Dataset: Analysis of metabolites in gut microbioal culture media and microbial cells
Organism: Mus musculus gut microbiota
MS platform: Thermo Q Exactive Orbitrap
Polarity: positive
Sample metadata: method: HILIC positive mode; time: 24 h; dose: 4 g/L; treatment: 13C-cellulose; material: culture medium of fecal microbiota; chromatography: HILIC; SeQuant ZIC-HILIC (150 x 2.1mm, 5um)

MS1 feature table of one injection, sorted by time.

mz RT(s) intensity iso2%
302.0798 500 5.1e5 -
316.1497 500 4.7e5 -
495.0641 500 4.5e5 -
190.0708 502 4.3e6 -
306.1423 502 4.3e6 -
228.0720 502 2.6e6 -
252.0973 502 6.7e5 -
262.1032 502 5.4e5 -
611.2765 502 5.1e5 -
364.0367 502 5.0e5 -
290.0873 502 4.7e5 -
185.0919 503 5.1e6 -
235.1187 503 4.2e6 -
261.1233 503 3.0e6 -
201.0868 503 3.0e6 -
224.0586 503 2.5e6 16
155.0815 503 1.7e6 -
287.1233 503 1.0e6 -
242.1134 503 1.0e6 -
318.9792 503 8.8e5 -
221.1031 503 8.3e5 -
212.0552 503 7.9e5 -
227.0686 503 7.0e5 -
197.0920 503 6.6e5 -
275.1343 503 5.8e5 -
149.0557 505 5.2e6 -
248.0584 505 4.2e6 -
106.0502 505 3.3e6 -
212.9707 505 3.1e6 -
355.0952 505 2.8e6 -
306.1517 505 2.3e6 -
353.0828 505 1.7e6 -
155.0103 505 1.5e6 -
239.1023 505 1.4e6 -
315.0133 505 1.3e6 -
124.0507 505 1.1e6 -
165.1386 505 1.1e6 -
218.1133 505 1.0e6 -
445.1918 505 1.0e6 -
164.0375 505 1.0e6 -
243.1492 505 9.1e5 -
330.1290 505 8.7e5 -
425.1686 505 7.2e5 -
266.1230 505 6.5e5 -
212.1047 505 5.9e5 -
414.2337 505 5.8e5 -
305.1468 505 5.5e5 -
415.0109 505 5.3e5 -
293.1125 506 3.4e6 -
362.1009 506 3.3e6 -
160.0604 506 2.9e6 -
225.0867 506 2.8e6 -
280.0411 506 2.6e6 -
332.0904 506 1.4e6 -
241.1179 506 1.3e6 -
175.0601 506 1.0e6 -
223.0810 506 9.2e5 -
301.1029 506 8.6e5 -
226.0821 506 7.8e5 -
163.0713 506 6.2e5 -
177.0434 506 6.1e5 -
223.0921 506 5.9e5 -
114.0552 507 1.9e6 -
277.0306 507 1.7e6 -
344.0905 507 1.4e6 -
331.1605 507 1.2e6 -
148.0337 507 1.2e6 -
642.3193 507 1.1e6 -
371.2031 507 8.7e5 -
284.0586 507 8.2e5 -
270.1189 507 8.0e5 -
230.0769 507 7.6e5 -
159.0652 507 5.8e5 -
354.1788 507 5.8e5 -
345.0235 507 5.7e5 -
115.0392 507 5.2e5 -
143.0451 509 4.9e6 -
146.0447 509 4.8e6 -
240.0356 509 2.8e6 -
235.0745 509 1.4e6 -
229.1181 509 1.3e6 -
242.0424 509 1.1e6 -
314.0292 509 1.1e6 -
216.0323 509 1.0e6 -
125.0347 509 9.6e5 -
244.0924 509 8.8e5 -
122.0814 509 8.5e5 -
158.0811 509 8.0e5 -
149.0266 509 7.6e5 -
171.0051 509 5.5e5 -
306.0209 509 5.2e5 -
450.0467 509 4.8e5 -
179.0927 510 5.4e6 -
261.1187 510 5.4e6 -
234.1082 510 4.7e6 -
178.0894 510 3.4e6 -
132.0841 510 1.5e6 -
133.0874 510 1.2e6 -
225.0981 510 8.9e5 -
169.0356 510 8.0e5 -
342.0435 510 7.0e5 -
353.1449 510 6.2e5 -
514.2610 510 5.6e5 -
131.0808 510 5.5e5 -
139.0753 510 4.6e5 -
254.0690 512 4.4e6 -
159.0764 512 4.0e6 -
298.0409 512 3.8e6 -
177.0861 512 3.3e6 -
180.0961 512 3.0e6 -
272.0525 512 2.3e6 -
292.1023 512 2.1e6 -
182.0560 512 1.9e6 -
152.0818 512 1.5e6 -
283.1396 512 1.2e6 -
328.1609 512 1.2e6 -
339.0463 512 1.0e6 -
176.1001 512 8.3e5 -
375.1867 512 8.2e5 -
194.1109 512 7.5e5 -
188.0552 512 7.4e5 -
385.2184 512 7.2e5 -
297.0569 512 6.5e5 -
118.0501 512 6.0e5 -
318.6763 512 5.7e5 -
272.0694 513 4.5e6 -
185.0920 513 4.5e6 -
308.1268 513 3.8e6 -
235.1187 513 3.8e6 -
156.0768 513 3.7e6 -
334.1061 513 3.2e6 -
162.0218 513 2.4e6 -
301.0497 513 2.1e6 -
244.2016 513 1.9e6 -
391.1274 513 1.8e6 -
243.0429 513 1.7e6 -
559.2349 513 1.7e6 -
547.7758 513 1.7e6 -
373.6820 513 1.4e6 -
260.1126 513 1.4e6 -
172.0715 513 1.4e6 -
248.1238 513 1.2e6 -
116.0167 513 1.2e6 -
301.1136 513 1.0e6 -
206.0302 513 8.8e5 -
74.0242 513 8.8e5 -
150.0493 513 8.7e5 -
110.0715 513 8.4e5 -
197.1284 513 8.4e5 -
220.1178 513 7.8e5 -
161.0057 513 6.2e5 -
193.0707 513 5.9e5 -
159.9994 513 5.5e5 -
264.1073 515 5.1e6 -
217.0639 515 4.3e6 -
167.1542 515 4.3e6 -
268.0304 515 3.9e6 -
306.0748 515 3.8e6 -
220.0811 515 3.2e6 -
206.1021 515 3.1e6 -
270.0371 515 3.0e6 -
366.1321 515 2.2e6 -
257.1131 515 2.1e6 -
200.0374 515 1.9e6 -
264.0534 515 1.7e6 -
259.1198 515 1.7e6 -
282.1466 515 1.6e6 -
98.0063 515 1.5e6 -
250.0200 515 1.4e6 -
303.1183 515 1.3e6 -
344.1335 515 1.3e6 -
334.1602 515 1.1e6 -
271.0375 515 1.1e6 -
148.5950 515 1.1e6 -
417.2449 515 1.0e6 -
369.1762 515 1.0e6 -
186.0217 515 9.7e5 -
167.0337 515 8.7e5 -
302.0799 515 8.6e5 -
328.1131 515 8.4e5 -
272.0889 515 7.9e5 -
281.0975 515 7.9e5 -
490.2133 515 7.6e5 -
229.0638 515 7.1e5 -
235.0922 515 7.1e5 -
189.0327 515 4.7e5 -
218.0480 516 5.5e6 -
143.0035 516 5.0e6 -
231.0973 516 4.1e6 -
127.0391 516 4.0e6 -
284.0075 516 3.5e6 -
281.1434 516 3.0e6 -
503.2127 516 3.0e6 -
168.9444 516 2.9e6 -
198.0969 516 2.8e6 -
267.9763 516 2.2e6 -
284.0986 516 2.1e6 -
171.1490 516 1.8e6 -
171.0763 516 1.8e6 -
148.0061 516 1.7e6 -
261.9835 516 1.6e6 -
70.0658 516 1.5e6 -
239.9813 516 1.5e6 -
299.0183 516 1.4e6 -
105.9783 516 1.4e6 -
463.1417 516 1.4e6 -
307.0411 516 1.4e6 -
211.9867 516 1.3e6 -
71.0499 516 1.2e6 -
73.0292 516 1.2e6 -
200.1028 516 1.2e6 -
267.1085 516 1.1e6 -
229.1290 516 1.1e6 -
351.0672 516 1.0e6 -
164.0285 516 9.6e5 -
232.0637 516 9.6e5 -
81.0341 516 9.1e5 -
145.0495 516 9.0e5 -
463.0958 516 8.8e5 -
186.1066 516 8.5e5 -
228.0268 516 8.0e5 -
228.1081 516 7.9e5 -
310.1030 516 7.9e5 -
285.1076 516 7.1e5 -
230.1016 516 7.0e5 -
255.1338 516 6.8e5 -
315.1179 516 6.4e5 -
289.1024 516 6.1e5 -
112.0218 516 5.6e5 -
259.0858 517 4.2e6 -
142.0723 517 3.6e6 -
250.0741 517 3.1e6 -
252.0356 517 2.7e6 -
69.0343 517 2.6e6 -
358.1711 517 2.3e6 -
228.1705 517 2.2e6 -
191.1541 517 2.1e6 -
105.0008 517 2.1e6 -
444.0557 517 1.6e6 -
333.9900 517 1.5e6 -
215.1024 517 1.4e6 -
227.1024 517 1.4e6 -
445.2050 517 1.4e6 -
360.0233 517 1.3e6 -
181.0705 517 1.3e6 -
153.9792 517 1.2e6 -
275.9484 517 1.1e6 -
321.1569 517 1.1e6 -
190.0822 517 9.9e5 -
489.2291 517 9.7e5 -
444.1426 517 9.0e5 -
301.9639 517 8.5e5 -
365.1813 517 7.7e5 -
260.0218 517 6.4e5 -
152.0566 519 4.7e6 -
119.0453 519 2.6e6 -
228.0157 519 2.6e6 -
84.0450 519 2.3e6 -
224.0045 519 1.8e6 -
261.1078 519 1.6e6 -
248.1127 519 1.6e6 -
173.1558 519 1.3e6 -
393.0777 519 1.1e6 -
131.0161 519 1.1e6 -
317.0620 519 1.0e6 -
305.0588 519 9.0e5 -
327.0132 519 8.2e5 -
302.0975 519 7.1e5 -
206.0658 519 6.7e5 -
180.0866 519 6.1e5 -
315.9970 519 5.5e5 -
318.1290 520 4.7e6 -
233.1065 520 4.4e6 -
202.0530 520 3.0e6 -
203.0370 520 2.9e6 -
317.0796 520 2.1e6 -
183.0399 520 2.1e6 -
225.0804 520 1.9e6 -
268.0923 520 1.8e6 -
499.0560 520 1.7e6 -
709.0712 520 1.6e6 -
407.1225 520 1.3e6 -
174.0872 520 1.3e6 -
311.1344 520 1.3e6 -
291.1182 520 1.2e6 -
293.1338 520 1.2e6 -
389.1118 520 1.0e6 -
348.1324 520 1.0e6 -
172.0603 520 9.7e5 -
286.0408 520 9.0e5 -
224.0586 520 8.5e5 -
99.0921 520 7.7e5 -
194.9944 520 7.2e5 -
596.2647 520 5.9e5 -
204.0865 522 5.6e6 -
265.1025 522 5.0e6 -
226.0707 522 4.7e6 -
244.0813 522 4.3e6 -
130.0499 522 4.1e6 -
357.0236 522 4.0e6 -
229.0818 522 3.7e6 -
389.2387 522 2.7e6 -
133.9906 522 2.6e6 -
211.0091 522 2.5e6 -
342.1654 522 2.2e6 -
88.0762 522 1.9e6 -
310.1129 522 1.7e6 -
257.1239 522 1.4e6 -
185.1648 522 1.4e6 -
150.0761 522 1.3e6 -
241.0816 522 1.3e6 -
203.0482 522 1.3e6 -
401.2135 522 1.1e6 -
356.1445 522 1.1e6 -
101.0172 522 1.1e6 -
371.6620 522 9.9e5 -
317.1451 522 6.5e5 -
270.1079 522 5.8e5 -
658.0648 522 5.1e5 -
133.0609 523 3.8e6 -
321.1400 523 3.7e6 -
711.0682 523 3.1e6 -
276.0023 523 2.6e6 -
231.1449 523 2.4e6 -
143.0815 523 2.4e6 -
283.0765 523 2.3e6 -
273.1076 523 2.3e6 -
269.1854 523 2.0e6 -
448.0500 523 1.6e6 -
113.1076 523 1.5e6 -
90.0919 523 1.3e6 -
497.0588 523 1.3e6 -
274.0920 523 1.2e6 -
262.0919 523 1.2e6 -
288.0355 523 1.1e6 -
283.1578 523 1.1e6 -
187.1804 523 9.9e5 -
168.0679 523 9.4e5 -
245.0764 523 9.2e5 -
200.0916 523 8.9e5 -
165.0038 523 7.2e5 -
713.0654 525 4.3e6 -
715.0624 525 3.0e6 -
291.0639 525 2.7e6 -
231.0430 525 2.6e6 -
361.1710 525 2.6e6 -
345.1948 525 2.3e6 -
219.0973 525 2.2e6 -
247.0745 525 2.2e6 -
303.1843 525 2.2e6 -
239.1387 525 2.2e6 -
313.0517 525 1.7e6 -
501.0530 525 1.5e6 -
336.0524 525 1.2e6 -
247.0923 525 1.1e6 -
246.0970 525 1.1e6 -
358.1346 525 7.4e5 -
442.0588 525 6.9e5 -
205.1182 526 5.4e6 -
122.0714 526 5.1e6 -
258.1081 526 4.9e6 -
253.0815 526 4.9e6 -
216.0865 526 4.6e6 -
348.2049 526 4.1e6 -
169.0741 526 3.3e6 -
174.0583 526 3.3e6 -
202.0167 526 3.3e6 -
145.0607 526 3.1e6 -
261.0536 526 2.9e6 -
214.0709 526 2.7e6 -
260.1257 526 2.6e6 -
160.0603 526 2.4e6 -
221.9887 526 2.3e6 -
350.2113 526 2.1e6 -
347.2283 526 2.1e6 -
177.0868 526 2.1e6 -
384.1503 526 2.1e6 -
338.0495 526 1.8e6 -
347.2015 526 1.8e6 -
446.0528 526 1.8e6 -
189.0869 526 1.8e6 -
717.0589 526 1.7e6 -
70.0659 526 1.6e6 -
298.1028 526 1.4e6 -
217.1182 526 1.3e6 -
95.0608 526 1.3e6 -
169.0857 526 1.2e6 -
399.1978 526 1.1e6 -
323.0691 526 1.0e6 -
277.1025 526 1.0e6 -
343.0620 526 9.2e5 -
64.7817 526 9.1e5 -
243.0972 526 9.1e5 -
179.0404 526 8.9e5 -
300.1185 526 7.8e5 -
115.0504 526 6.7e5 -
191.1299 526 6.4e5 -
257.0590 526 5.7e5 -
263.0150 527 5.1e6 -
318.2171 527 4.4e6 -
